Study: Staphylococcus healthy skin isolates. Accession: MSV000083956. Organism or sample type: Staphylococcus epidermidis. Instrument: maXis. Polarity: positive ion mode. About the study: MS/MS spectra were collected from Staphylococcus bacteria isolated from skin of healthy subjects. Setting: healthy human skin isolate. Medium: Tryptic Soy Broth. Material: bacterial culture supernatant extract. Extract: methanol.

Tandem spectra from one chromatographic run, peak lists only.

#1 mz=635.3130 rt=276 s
high, >50%: [357.1807]
mid, 15-50%: [635.3224, 552.5203, 550.2048, 520.2441, 520.2150, 493.2597, 492.3373, 460.2187, 367.1517, 363.1649, 327.1790, 315.1753, 314.1718, 279.1266, 276.0608, 270.0042, 261.1691, 261.1169, 257.1307, 245.0913, 233.1614, 229.1546, 227.1173, 206.1325, 164.1091, 136.0116, 131.0480]

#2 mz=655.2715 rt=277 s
high, >50%: [652.4096, 615.9081, 464.2169, 326.2006, 245.1228, 244.1279]
mid, 15-50%: [598.2792, 596.2567, 569.2680, 537.2460, 525.2535, 478.2600, 452.2213, 449.1107, 439.2914, 432.1338, 398.2175, 327.2109, 310.1657, 294.1277, 283.1371, 282.0107, 230.0811, 209.0719, 197.1220, 191.1270, 187.1470, 183.1483]

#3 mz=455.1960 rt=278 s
high, >50%: [280.1458]
mid, 15-50%: [436.2104, 328.1427, 325.0841, 324.0785, 316.1550, 308.1381, 296.1209, 230.1105, 229.1213, 227.1142, 213.0629, 195.0587, 168.0607, 132.1079, 120.0729, 118.0836, 116.0695, 102.0884]
low, <15%: [281.1516, 280.0902, 275.0225, 273.1420, 247.1735, 212.0780, 211.1523, 167.0512, 165.1047]

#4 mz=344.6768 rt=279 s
high, >50%: [335.1524, 116.0719]
mid, 15-50%: [343.1664, 335.1177, 268.0677, 258.0953, 251.1515, 250.0588, 243.1196, 241.0695, 240.2326, 223.1350, 222.0666, 197.1636, 195.0731, 163.0749, 149.0190, 133.0839, 132.1046, 116.0318, 110.0741, 86.0862]
low, <15%: [336.1455, 276.1590, 240.0621, 231.1231, 229.1475, 118.0882]

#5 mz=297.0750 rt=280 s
high, >50%: [297.0737, 282.0513]
mid, 15-50%: [279.1779, 278.2257, 257.2389, 196.0458, 148.0786]
low, <15%: [270.1287, 258.0510, 257.9969, 236.0855]

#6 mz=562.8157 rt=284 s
high, >50%: [344.1823]
mid, 15-50%: [522.2551, 463.7584, 455.2710, 455.2277, 453.1850, 403.1903, 392.2225, 356.1594, 347.1534, 345.1874, 342.1863, 326.1721, 295.1643, 263.1396, 245.1302, 242.1540, 229.1553, 227.1117, 216.9961, 207.1088, 203.0954, 199.1435, 199.1062, 198.0962, 171.1442, 118.0844, 116.0631]

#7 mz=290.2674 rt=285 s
high, >50%: [290.2690]
mid, 15-50%: [242.2402, 242.2242, 228.2396, 116.0716]
low, <15%: [268.9919, 243.1523, 242.1653, 224.1685, 223.1463, 213.0161, 207.0529, 199.1584, 179.1342, 178.1399, 123.1154, 120.0872, 120.0475, 118.0169, 110.0638, 107.0642, 80.9463]

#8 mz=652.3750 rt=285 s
high, >50%: [204.0985]
mid, 15-50%: [646.3982, 645.3966, 558.3640, 499.2686, 329.1793, 326.2075, 326.1612, 258.1450, 258.1258, 244.1275, 242.1530, 216.1343, 211.1469, 201.1233, 187.0731, 173.1280, 86.0967]
low, <15%: [499.3039, 471.2920, 430.2497, 329.2208, 301.1130, 299.1708, 205.0990, 204.0677, 183.1489, 147.0742]

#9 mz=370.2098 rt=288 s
high, >50%: [229.1541]
mid, 15-50%: [301.1295, 273.1360]
low, <15%: [326.9957, 323.0743, 309.0756, 302.1319, 301.0988, 274.1358, 274.1014, 231.1570, 231.1195, 230.1596, 229.0786, 212.1449, 211.1454, 206.0669, 206.0464, 203.0484, 189.0486, 188.0453, 184.1537, 183.1449, 183.1196, 166.1125, 165.0734, 132.0990, 86.0988]

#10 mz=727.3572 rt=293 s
high, >50%: [727.3512, 374.1601, 326.2113, 261.0749]
mid, 15-50%: [612.2926, 402.1576, 375.1657, 344.1824, 327.2124, 262.0777, 229.1560]
low, <15%: [451.6624, 402.0850, 376.1678, 374.1105, 312.8969, 307.0837, 289.0638, 280.0951, 275.1064, 261.1237, 212.1477, 211.1446, 200.1409, 199.0869, 184.1467, 183.1524, 149.0645]

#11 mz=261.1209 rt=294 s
high, >50%: [261.1187]
mid, 15-50%: [219.1137, 183.1415]
low, <15%: [203.0320]

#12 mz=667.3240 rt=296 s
high, >50%: [292.1075, 264.1120]
low, <15%: [622.0330, 468.0529, 331.2059, 294.1193, 293.1107, 293.0765, 291.1389, 265.1124, 264.0550, 246.1208, 213.0669, 198.1719, 195.0523, 187.1125, 185.0778, 167.0621]

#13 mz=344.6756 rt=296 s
high, >50%: [335.1533, 116.0704]
mid, 15-50%: [336.1510, 268.0718]
low, <15%: [335.0025, 328.2016, 293.2096, 286.0811, 270.0875, 269.0554, 256.2546, 251.1546, 234.1386, 229.1597, 222.0710, 213.0274, 196.0848, 194.0755, 183.1510, 166.1180, 164.0412, 163.0820, 162.8329, 159.0818, 117.0775, 116.0500, 106.0376, 86.0989]

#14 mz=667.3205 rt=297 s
high, >50%: [292.1096]
mid, 15-50%: [293.1135, 264.1147]
low, <15%: [638.0925, 622.0358, 621.0457, 607.1195, 581.9864, 547.3456, 532.3355, 511.2074, 475.1541, 452.1897, 430.1400, 408.2011, 383.1588, 362.0006, 360.1852, 337.1556, 315.1301, 307.0793, 291.9934, 282.1397, 269.0753, 265.1167, 245.1178, 229.1283, 213.0615]

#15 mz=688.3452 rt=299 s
high, >50%: [573.2960, 363.1415, 335.1484, 326.2081, 268.0731, 211.1516]
mid, 15-50%: [688.3449, 573.2554, 336.1470, 333.1976, 327.2071, 250.0584, 244.1244, 229.1496, 184.0971, 183.1543]
low, <15%: [574.3009, 493.1752, 460.1952, 450.2371, 337.1509, 330.1182, 260.1363, 194.1111, 184.1530, 183.1187, 176.9216, 145.0964]

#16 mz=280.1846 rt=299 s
high, >50%: [251.1161, 209.0752, 193.0988]

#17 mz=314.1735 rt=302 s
high, >50%: [314.1776]
mid, 15-50%: [289.0945, 267.1148, 135.1164, 118.0760]
low, <15%: [312.1350, 307.0729, 295.2643, 290.9910, 277.2057, 271.0818, 270.1145, 267.1422, 257.2441, 242.0966, 222.1246, 221.1465, 220.1415, 200.1468, 197.1324, 139.0552, 86.0967]

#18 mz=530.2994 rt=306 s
high, >50%: [243.1319, 229.1513, 86.0984]
mid, 15-50%: [474.2605, 434.2159, 404.2477, 369.2231, 345.1552, 343.1952, 342.1504, 328.1906, 326.1327, 312.1929, 303.6996, 291.9738, 256.1226, 247.0737, 235.1125, 228.1700, 215.1430, 211.0435, 201.0733, 190.9976, 185.1634, 180.1129, 155.0762, 118.0766, 113.0585]

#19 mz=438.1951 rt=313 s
high, >50%: [438.1995]
low, <15%: [432.9943, 399.2774, 371.2115, 351.0779, 331.2240, 303.1103, 274.1520, 261.0931, 249.1739, 249.0986, 247.0872, 244.1262, 229.1556, 205.1007, 193.0143, 187.1188, 127.0886]

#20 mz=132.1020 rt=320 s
high, >50%: [132.1008, 86.0968]

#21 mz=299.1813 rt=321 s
high, >50%: [299.1828]
mid, 15-50%: [273.0995, 207.1720, 89.0630]
low, <15%: [258.0302, 257.2419]

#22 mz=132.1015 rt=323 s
high, >50%: [132.1017]
mid, 15-50%: [86.0959]

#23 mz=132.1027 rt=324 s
high, >50%: [132.1010]
mid, 15-50%: [86.0964]

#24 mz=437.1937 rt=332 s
high, >50%: [437.1947]
mid, 15-50%: [435.1786, 288.1240]
low, <15%: [421.1923, 395.1445, 379.1089, 358.1569, 327.1456, 293.1361, 212.1459]

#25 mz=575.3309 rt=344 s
high, >50%: [299.1600]
mid, 15-50%: [359.1624, 353.2540, 300.1663, 262.1215]
low, <15%: [572.3333, 526.9927, 517.9381, 477.1833, 442.3145, 391.0927, 332.9347, 301.1646, 300.0520, 299.1024, 296.2031, 296.1592, 294.1723, 285.1478, 272.0672, 266.1244, 251.1428, 226.0719, 219.1080, 199.1187, 195.1141, 189.0795, 158.0995]

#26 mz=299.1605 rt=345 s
high, >50%: [283.2798, 282.2754, 257.2518, 239.2101, 216.1849, 169.1625, 135.1153]
mid, 15-50%: [288.8730, 275.2240, 206.8149, 201.1234]

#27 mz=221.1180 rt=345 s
high, >50%: [221.1199]
low, <15%: [203.1483, 194.1228]

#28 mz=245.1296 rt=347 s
high, >50%: [245.1285]
mid, 15-50%: [226.1759, 165.1158, 162.0558, 120.0815, 108.0475]
low, <15%: [241.0862, 229.1095]

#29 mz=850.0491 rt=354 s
high, >50%: [807.9961]
mid, 15-50%: [850.0372, 809.0076, 675.9852]
low, <15%: [810.0126, 808.9417, 710.0389, 655.9918, 583.9606, 563.9786, 543.9584, 481.8016, 472.1528, 431.9433, 428.1056, 391.9472, 327.1097, 317.9392, 259.0156, 258.9662, 254.9528, 254.1829, 252.8746, 236.9602, 214.1212, 160.0454, 120.0589, 84.0540]

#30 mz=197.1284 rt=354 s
high, >50%: [197.1255]
mid, 15-50%: [169.1356]
low, <15%: [169.1071, 154.0727, 100.0776]
